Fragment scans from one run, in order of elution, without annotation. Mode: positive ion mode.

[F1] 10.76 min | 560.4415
{218.9168/83 226.9480/82 253.0956/49 312.1686/51 390.4241/54 433.1955/97 535.3110/71 557.4500/62 558.4346/56 558.5493/100}

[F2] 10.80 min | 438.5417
{115.0127/35 121.0398/39 214.2554/64 242.2822/57 286.2984/35 298.9823/40 350.2101/38 369.1742/37 371.1631/100 405.7552/38}

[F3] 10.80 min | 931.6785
{503.2456/53 565.2440/100 566.2532/27 566.2820/29 593.2737/73 594.2850/45 607.2527/96 653.2961/81 799.5510/30 885.5528/34}

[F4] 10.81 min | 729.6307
{158.9613/25 226.9481/34 268.1497/23 320.8676/46 443.3140/54 444.3099/45 556.5217/33 685.4335/100 699.5500/33 727.4862/25}

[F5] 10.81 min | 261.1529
{180.9850/39 188.9800/50 217.0840/53 254.0915/46 259.0217/84 259.1539/100}

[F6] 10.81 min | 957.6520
{525.2123/20 555.1837/18 587.2104/34 615.2407/65 616.2454/100 617.2464/86 618.2501/38 953.5587/74 954.5677/69 955.5580/48}

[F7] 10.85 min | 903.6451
{226.9493/60 537.2437/36 538.2539/90 539.2608/30 565.2431/45 566.2452/35 625.2682/100 626.2643/35 884.5228/35 901.5416/68}

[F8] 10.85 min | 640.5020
{226.9501/100 228.9524/43 339.2469/46 342.2298/37 371.1568/44 379.3215/48 540.1201/45 626.5184/37 629.5605/39 637.4243/51}

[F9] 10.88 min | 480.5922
{226.9473/69 242.2802/66 248.1369/94 280.2918/73 282.3245/61 343.2204/86 367.3018/63 406.4036/100 441.2968/73 478.3598/72}

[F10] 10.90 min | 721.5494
{467.2642/56 495.2870/100 496.2922/68 518.8046/37 685.4322/49 717.5422/34 718.5837/36 718.8167/40 719.5058/33 719.8185/64}

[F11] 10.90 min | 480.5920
{227.1429/71 228.2677/73 300.0559/61 345.3251/56 373.8834/65 435.1917/64 440.9857/59 441.2998/80 450.2402/68 478.4944/100}

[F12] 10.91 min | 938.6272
{226.9474/26 522.5888/16 525.2112/16 534.2578/26 579.2523/24 580.2568/28 601.2281/100 602.2302/42 935.5506/32 936.5554/27}

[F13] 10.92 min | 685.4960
{158.9585/43 200.9517/48 226.9509/65 231.1468/42 365.1277/43 427.2484/43 682.5200/55 682.6344/43 683.4349/100 683.5095/52}

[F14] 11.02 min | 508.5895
{202.0900/52 208.2096/74 238.2561/48 256.2622/100 284.2921/85 286.2976/56 312.3481/61 493.4176/54 506.5162/50 506.5601/85}

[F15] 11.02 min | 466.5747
{158.9609/62 202.9595/58 217.1919/69 226.9502/100 261.1272/58 404.2082/70 421.3219/71 463.2674/60 463.3086/90 464.5197/65}

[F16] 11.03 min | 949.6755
{525.2098/14 543.2246/6 555.1894/12 556.1892/6 586.2079/11 615.2429/100 616.2448/39 617.2480/21 675.2511/10 946.5810/6}

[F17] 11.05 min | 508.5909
{197.1809/28 243.2803/25 256.2645/100 269.2126/25 284.2948/45 298.2080/31 342.8818/29 421.2202/28 432.8582/30 505.3410/30}

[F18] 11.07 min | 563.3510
{158.9654/66 226.9490/100 294.9328/46 362.9249/47 430.9089/77 435.2494/48 447.2219/36 507.2686/32 535.2733/46 560.4226/32}

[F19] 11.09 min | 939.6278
{226.9503/15 430.9095/13 525.2098/19 537.2177/11 555.1854/22 556.1857/14 601.2286/100 602.2325/54 603.2278/36 661.2372/11}

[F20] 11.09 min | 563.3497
{158.9662/61 226.9526/55 362.9269/100 430.9155/84 447.2161/35 462.2351/37 535.2751/42 535.3091/48 560.3888/49 561.3885/43}

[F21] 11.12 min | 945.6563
{226.9503/35 294.9341/34 438.5027/100 604.2289/79 637.2634/45 670.2975/59 671.3032/62 675.2882/42 941.5504/43 943.5474/35}

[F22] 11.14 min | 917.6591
{480.2513/52 503.2357/47 551.2662/78 552.2721/100 565.2413/71 579.2644/87 580.2758/47 639.2764/92 640.2812/64 641.2882/79}

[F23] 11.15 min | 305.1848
{76.9017/94 112.9665/90 212.2438/73 228.2876/100 250.1415/76 303.1517/61}

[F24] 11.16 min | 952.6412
{586.2058/10 615.2438/100 616.2460/64 617.2474/19 670.2984/10 671.3038/27 672.3097/12 674.2543/14 949.6021/67 950.6047/43}

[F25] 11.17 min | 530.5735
{191.1062/33 226.9159/37 226.9492/100 265.9417/35 294.9324/34 362.9112/50 403.1620/48 430.9113/33 447.2067/33 528.5416/38}

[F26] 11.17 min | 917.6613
{226.9497/84 362.9258/52 503.2466/48 551.2640/84 552.2703/48 579.2601/100 580.2641/42 639.2821/46 640.2894/37 641.2710/45}

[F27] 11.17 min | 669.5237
{185.1342/32 226.9517/100 283.2619/39 362.9246/82 469.9319/35 649.7191/33 666.4709/45 666.7893/31 666.9700/83 667.3847/45}

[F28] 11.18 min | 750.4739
{226.9486/11 430.9111/12 709.3804/100 710.3821/46 711.3846/55 712.3830/20 746.8516/20 747.5012/23 747.8518/38 748.5084/24}

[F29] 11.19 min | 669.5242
{158.9640/53 226.9520/100 227.9930/33 283.2621/48 430.9161/42 467.3677/35 498.9033/47 667.3465/34 667.4143/43 667.4724/39}

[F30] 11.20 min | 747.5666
{312.2606/10 541.4857/18 577.5149/9 693.3398/9 709.3794/100 710.3779/55 711.3736/19 712.3845/14 744.8314/10 747.5707/12}

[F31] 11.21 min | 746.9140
{158.9590/8 311.2602/5 676.5801/5 677.5847/5 693.3463/12 709.3788/100 710.3816/31 711.3752/18 743.5945/8 744.8222/6}

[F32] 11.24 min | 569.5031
{158.9649/57 181.1266/24 226.9510/93 294.9349/26 362.9268/100 430.9095/86 498.9069/24 513.2579/26 566.6169/23 567.3987/21}

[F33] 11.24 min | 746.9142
{495.2983/5 676.5814/5 693.3439/7 709.3792/100 710.3818/39 711.3776/22 744.2428/4 744.6108/6 744.8324/10 745.4128/6}

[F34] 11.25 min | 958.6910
{503.2386/22 527.2051/22 545.2222/19 616.2476/54 617.2450/100 618.2488/65 676.2528/32 954.5642/81 955.5654/39 956.5527/29}

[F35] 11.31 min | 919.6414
{477.4888/28 503.4861/35 551.5286/34 563.5346/50 578.5663/30 580.5453/41 591.5402/46 604.5600/32 639.5917/45 918.0203/100}

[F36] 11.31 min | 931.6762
{503.4854/61 521.5017/36 565.5182/49 566.5305/31 593.5551/54 601.5184/38 607.5436/71 653.6086/100 654.6104/35 930.0464/32}

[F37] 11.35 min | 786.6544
{122.1517/47 207.2010/68 227.0598/79 261.2019/83 280.2250/60 617.6945/34 618.7107/59 677.7490/60 729.8812/100 784.9709/51}

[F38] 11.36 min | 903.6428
{227.0590/43 503.4828/44 537.5052/59 538.5138/91 565.5140/67 607.5457/67 625.5667/100 626.5693/38 885.9796/51 901.9849/38}

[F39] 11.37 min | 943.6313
{227.0580/27 557.4642/19 558.4833/23 601.5153/26 602.5198/58 603.5202/47 644.5728/26 940.0020/56 941.0016/52 941.9905/100}

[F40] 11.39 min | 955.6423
{543.4847/12 587.4973/11 615.5402/100 616.5444/62 617.5432/45 675.5761/15 682.6504/12 952.0565/19 953.0119/33 954.0219/48}

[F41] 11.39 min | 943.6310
{227.0592/33 556.4626/26 601.5218/43 602.5187/66 603.5189/60 604.5190/32 671.6321/35 940.0015/26 941.0022/60 941.9965/100}

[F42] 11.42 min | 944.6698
{555.4595/30 585.5327/32 586.5336/23 603.5255/45 655.5931/25 670.6248/40 671.6307/100 941.0002/41 941.9968/91 942.9998/76}

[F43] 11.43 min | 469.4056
{266.0842/41 334.3727/20 341.3536/23 349.0051/27 466.5403/21 466.7559/88 467.0295/21 467.0683/26 467.4469/26 467.7562/100}

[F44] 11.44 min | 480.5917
{129.0172/34 179.1940/36 244.0629/36 326.3194/40 339.0516/36 411.6574/41 441.5130/100 478.4595/78 478.5713/42 480.5867/43}

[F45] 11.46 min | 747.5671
{693.6804/4 709.7225/100 710.7249/33 711.7234/25 712.7283/3}

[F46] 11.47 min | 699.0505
{60.0878/9 227.0626/100 327.3592/9 363.0960/9 416.3960/9 431.1207/30 499.1406/26 567.1648/23 670.2871/10 696.8256/15}

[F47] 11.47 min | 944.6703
{602.5264/39 603.5234/73 604.5253/47 607.5461/58 670.6221/42 671.6332/100 672.6281/38 940.9910/50 941.9931/88 942.9907/63}

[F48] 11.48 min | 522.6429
{127.1698/35 184.9740/100 386.1216/34 480.7523/48 490.1685/34 498.7376/29 504.7122/29 508.7939/31 520.0085/27 520.8260/98}

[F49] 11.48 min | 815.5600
{228.0638/11 493.5218/17 495.5345/26 496.5326/18 537.5062/13 747.8608/100 748.8658/35 749.8704/38 750.8762/20 751.8821/10}

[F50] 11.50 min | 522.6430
{125.1064/26 184.9767/54 217.0359/26 248.0312/28 321.0273/35 353.0888/29 420.3414/27 457.0630/36 474.5097/28 520.8290/100}

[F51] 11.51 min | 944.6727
{227.0602/29 602.5193/38 603.5214/53 604.5221/50 607.5450/100 608.5456/32 630.5287/38 671.6310/96 941.0053/46 941.9963/72}

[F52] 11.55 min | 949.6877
{227.0581/20 615.5410/100 616.5480/72 655.5870/14 656.5979/17 670.6184/42 671.6318/67 672.6320/26 947.0418/25 948.0480/18}

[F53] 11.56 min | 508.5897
{175.1166/81 215.8646/81 233.2211/94 289.2798/90 371.3333/100 372.3206/88 421.0356/83 438.4482/83 464.7438/85 489.5431/87}

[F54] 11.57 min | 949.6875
{615.3934/100 616.3958/50 617.3889/20 656.4333/22 670.4539/44 671.4695/76 672.4728/31 945.8145/24 946.8292/21 947.8155/49}

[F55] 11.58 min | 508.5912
{146.1544/87 164.9570/59 201.1019/73 381.2802/80 427.0320/61 437.3346/68 439.1888/65 467.9151/61 506.6883/100 506.8822/92}

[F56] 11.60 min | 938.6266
{525.2106/14 537.2252/29 555.1861/14 601.2281/100 602.2332/39 603.2322/32 604.2321/15 629.2314/12 661.2517/13 664.2643/10}

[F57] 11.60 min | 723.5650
{226.9515/30 469.2784/57 470.2720/21 495.2881/100 685.4325/49 686.4393/38 719.5704/19 719.8189/28 721.4392/23 721.4749/21}

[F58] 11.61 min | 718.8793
{203.0592/45 226.9483/68 430.9167/83 469.2823/53 495.2959/53 542.5285/45 584.4179/49 714.9844/100 715.4880/69 715.9971/62}

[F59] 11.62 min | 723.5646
{237.2180/22 243.0800/30 285.2403/23 469.2756/48 495.2934/100 496.2935/30 685.4363/67 686.4354/36 719.8132/37 721.4822/21}

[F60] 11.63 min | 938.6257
{226.9496/16 525.2145/11 537.2224/32 601.2284/100 602.2291/62 603.2273/32 604.2319/10 613.2409/17 660.2377/12 661.2544/17}

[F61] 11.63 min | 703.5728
{158.9620/61 226.9499/91 362.9262/50 430.9090/100 479.2560/37 498.8967/38 591.3860/67 592.3797/38 669.9687/32 699.4907/33}

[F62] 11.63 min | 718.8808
{226.9513/51 285.2366/31 437.3792/29 447.8958/47 469.2747/41 495.2868/100 583.8694/31 650.4426/26 714.9854/27 715.4774/69}

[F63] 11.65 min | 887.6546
{531.2366/34 549.2604/30 591.2573/100 592.2610/68 608.2800/30 609.2646/37 869.5600/47 870.5611/39 884.6173/36 885.6133/27}

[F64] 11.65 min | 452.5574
{180.9850/31 187.0356/100 188.0454/29 228.2683/61 239.1576/35 256.9322/29 259.0226/28 264.1272/29 282.3121/35 371.1997/37}

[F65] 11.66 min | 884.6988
{226.9514/17 531.2360/24 549.2634/19 559.2302/27 591.2565/100 592.2603/23 749.5139/25 750.5193/25 869.5512/41 870.5610/22}

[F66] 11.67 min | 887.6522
{531.2375/34 559.2374/19 591.2602/100 592.2620/40 593.2634/18 609.2714/29 610.2745/19 749.5186/64 750.5218/21 869.5602/48}

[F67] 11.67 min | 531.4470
{109.1042/18 191.1032/100 226.9483/43 253.1041/63 254.1045/38 265.1279/17 528.5483/22 529.3745/26 529.4269/32 529.4917/34}

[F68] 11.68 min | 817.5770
{495.2918/24 537.2469/6 749.5165/100 750.5206/41 751.5256/8 771.4991/6 813.4855/6 814.5342/5 815.4868/8 815.8029/5}

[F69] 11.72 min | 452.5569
{180.9843/84 182.1892/75 214.2523/65 226.2570/95 256.2917/69 268.2411/76 276.1272/100 297.0827/65 387.1844/76 449.3220/71}

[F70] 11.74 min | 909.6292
{226.9515/89 537.2291/77 538.2258/42 555.2338/63 581.2209/52 582.2137/35 631.2549/100 632.2593/36 634.8763/44 908.0983/37}

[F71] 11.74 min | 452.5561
{171.1111/89 214.2528/77 228.2705/87 256.2604/89 261.0098/83 385.1898/100 388.0473/74 449.3468/81 450.1966/83 450.8640/74}

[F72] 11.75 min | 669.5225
{158.9664/60 176.0428/43 226.9476/100 340.3602/45 362.9271/86 498.9020/49 604.4691/43 634.0057/55 665.7773/50 667.4509/45}

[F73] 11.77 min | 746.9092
{227.0025/10 473.4106/12 494.6847/14 495.4047/13 521.4332/13 693.4957/17 709.5450/100 710.5443/39 711.5368/16 745.0069/10}

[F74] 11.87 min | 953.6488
{226.9486/22 587.2560/25 615.2402/100 616.2455/61 617.2421/36 643.2454/24 675.2711/38 676.2774/23 949.6026/42 950.6006/64}

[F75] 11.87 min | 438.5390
{113.1383/62 214.2547/100 335.1811/66 335.7096/54 356.8452/64 371.1086/51 371.1543/95 378.0878/68 393.1798/57 406.7109/69}

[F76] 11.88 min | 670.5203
{158.9648/64 226.9498/89 294.2362/69 362.9227/92 396.9930/64 430.9104/100 667.1434/63 667.9713/63 668.3987/96 668.6197/64}

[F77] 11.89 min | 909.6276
{537.2245/73 538.2292/32 555.2342/55 556.2327/20 581.2155/36 582.2199/17 587.2631/30 613.2399/33 631.2521/100 632.2543/45}

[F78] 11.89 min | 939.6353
{226.9494/19 537.2260/25 601.2272/100 602.2317/56 603.2299/35 629.2355/74 630.2402/28 659.2809/20 661.2421/24 937.5818/41}

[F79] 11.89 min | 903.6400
{226.9521/36 537.2275/79 555.2389/56 581.2168/53 587.2578/32 613.2377/36 631.2518/100 825.5214/30 885.5528/62 886.5538/32}

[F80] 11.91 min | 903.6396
{227.0036/31 537.3539/87 555.3633/59 581.3529/45 587.4024/30 613.3853/34 631.4011/100 825.7277/28 885.7595/56 886.7704/41}

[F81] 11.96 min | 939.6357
{514.4775/35 537.4786/50 601.5186/95 602.5221/38 603.5176/27 629.5355/100 630.5404/31 631.5382/28 661.5453/29 938.0270/52}

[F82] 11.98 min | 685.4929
{121.1597/47 214.2566/39 217.0218/40 227.0595/58 235.2172/39 360.3984/40 385.4148/59 650.7136/39 683.7571/100 683.8525/46}

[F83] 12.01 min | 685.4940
{159.0432/39 433.1385/40 563.4211/37 571.6818/35 576.0641/37 620.6827/35 682.8653/47 683.7601/100 683.8676/74 683.9067/75}

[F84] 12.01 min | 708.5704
{227.0577/13 439.4141/39 495.4985/100 496.5041/46 497.5156/18 551.5930/46 552.5972/29 607.6842/16 663.7726/41 664.7695/24}

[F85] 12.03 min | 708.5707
{439.4107/36 495.5031/100 496.5096/42 551.5931/89 552.5974/22 607.6824/20 663.7780/46 664.7740/30 665.7778/14 706.9610/15}

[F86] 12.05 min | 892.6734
{591.5427/39 592.5480/75 593.5494/37 609.5618/23 610.5630/41 611.5706/16 870.9761/12 888.9985/100 890.0009/66 891.0090/17}

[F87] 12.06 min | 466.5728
{159.0433/100 186.1650/78 215.0792/93 329.3983/78 336.9446/87 357.3141/82 396.8629/82 423.4418/82 463.5001/80}

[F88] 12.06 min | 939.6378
{277.2681/32 277.3072/100 537.4814/39 601.5154/41 603.5145/35 629.5368/92 630.5402/77 661.5798/36 699.6153/48 700.6133/32}

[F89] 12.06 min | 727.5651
{685.7656/100 686.7687/38 687.7713/11}

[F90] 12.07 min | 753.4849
{685.7637/100 686.7669/50 709.7198/15 710.7141/14 711.7274/35 712.7219/12 749.8687/14 750.8668/14 751.8881/23 751.9323/20}

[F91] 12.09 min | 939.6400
{227.0581/38 277.3080/63 514.4779/53 537.4825/36 601.5163/64 602.5215/46 629.5390/100 630.5470/61 661.5840/35 699.6125/78}

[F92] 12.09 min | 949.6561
{552.4985/49 553.5125/59 615.5419/88 616.5455/77 639.5537/62 643.5720/56 671.5952/100 672.5946/61 675.6063/45 948.0441/51}

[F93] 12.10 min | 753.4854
{159.0431/11 495.5141/11 685.7628/100 686.7683/38 709.7252/16 710.7266/27 711.7163/21 712.7220/19 750.8799/14 751.8831/11}

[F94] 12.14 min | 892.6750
{531.4939/30 532.4970/26 560.5027/24 591.5421/36 592.5458/100 593.5502/38 609.5580/34 610.5638/40 888.9963/100 890.0005/67}

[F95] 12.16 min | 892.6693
{591.5409/39 592.5437/100 593.5475/38 609.5601/34 610.5627/44 611.5654/20 870.9752/12 888.9968/91 889.9995/72 891.0026/22}

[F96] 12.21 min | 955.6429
{227.0578/22 466.7518/18 615.5309/81 616.5355/100 617.5330/23 618.5393/16 629.5298/17 675.5901/33 953.0067/43 954.0137/57}

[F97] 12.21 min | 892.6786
{532.4910/32 550.5065/34 591.5352/52 592.5394/96 593.5402/34 609.5540/44 610.5579/57 888.9907/100 889.9910/98 890.9926/32}

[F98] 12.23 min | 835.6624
{159.0364/27 227.0574/100 295.0721/22 363.0974/26 499.1341/17 567.1547/37 635.1796/38 703.1884/17 833.0162/15 834.0017/13}

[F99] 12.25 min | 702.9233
{159.0363/24 227.0553/100 363.0936/31 431.1139/59 494.7957/13 499.1322/16 635.7540/11 695.5803/9 699.3109/9 700.3177/15}

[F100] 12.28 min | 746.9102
{127.0962/38 227.0546/100 301.3568/54 473.1207/50 494.7959/57 495.5171/35 497.5931/31 709.7128/98 744.9566/34 746.9120/34}

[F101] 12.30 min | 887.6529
{531.4811/30 548.5176/62 549.5240/82 550.5266/30 591.5331/100 592.5388/28 608.5657/83 609.5605/53 827.9518/40 828.9567/27}

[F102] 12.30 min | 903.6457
{227.0569/100 431.1167/46 537.4827/48 538.5021/38 555.4951/56 581.4899/41 587.5268/38 623.5618/31 631.5440/59 885.9587/43}

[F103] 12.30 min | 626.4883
{189.1802/44 227.0546/55 363.0894/52 371.4301/53 466.7427/41 521.8172/50 523.6566/39 531.7684/40 623.7387/100 624.9349/70}

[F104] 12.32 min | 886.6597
{548.3906/51 549.3960/100 550.3984/24 591.3961/50 592.3990/22 608.4243/94 609.4178/50 610.4205/18 827.7598/34 828.7637/21}

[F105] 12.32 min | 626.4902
{195.1640/24 227.0016/29 352.2870/21 367.3041/30 391.3383/24 520.7012/24 555.4655/22 623.5227/25 624.6005/30 624.7830/100}

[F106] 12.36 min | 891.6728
{549.2706/66 550.2688/30 591.2600/34 592.2587/28 609.2805/50 610.2819/24 828.5693/25 887.5801/100 888.5811/85 889.5847/34}

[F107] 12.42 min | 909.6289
{227.0031/91 537.3499/58 538.3550/48 555.3651/48 581.3464/83 613.3865/35 631.3976/100 632.3929/49 771.0231/33 907.7612/56}

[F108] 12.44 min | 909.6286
{226.9500/100 430.9125/44 537.2241/44 538.2296/40 555.2380/41 581.2159/44 613.2430/40 631.2543/79 632.2476/45 907.5604/39}

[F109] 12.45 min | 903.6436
{226.9509/63 362.9255/52 539.2645/52 547.2294/45 565.2402/53 607.2545/100 608.2521/59 625.2637/96 626.2678/45 631.2510/76}

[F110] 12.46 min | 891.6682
{549.2690/40 550.2727/35 591.2597/26 592.2631/39 608.2725/23 609.2795/36 610.2816/28 887.5825/87 888.5841/100 889.5841/51}

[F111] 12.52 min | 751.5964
{226.9713/29 495.3361/27 496.3283/15 497.3469/23 709.4401/64 710.4391/34 711.4394/37 712.4394/16 748.9192/11 751.5962/100}

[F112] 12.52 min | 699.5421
{158.9767/42 226.9699/100 362.9547/21 430.9505/67 498.9418/14 566.9377/21 613.4943/10 696.7296/11 697.7001/9 699.5389/35}

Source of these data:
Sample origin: Cyanobacteria
Acquired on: maXis
Preparation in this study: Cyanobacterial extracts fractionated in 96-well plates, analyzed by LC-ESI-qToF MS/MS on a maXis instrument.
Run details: method: LC-ESI-qToF MS/MS, maXis
Study: Cyanobacteria
MassIVE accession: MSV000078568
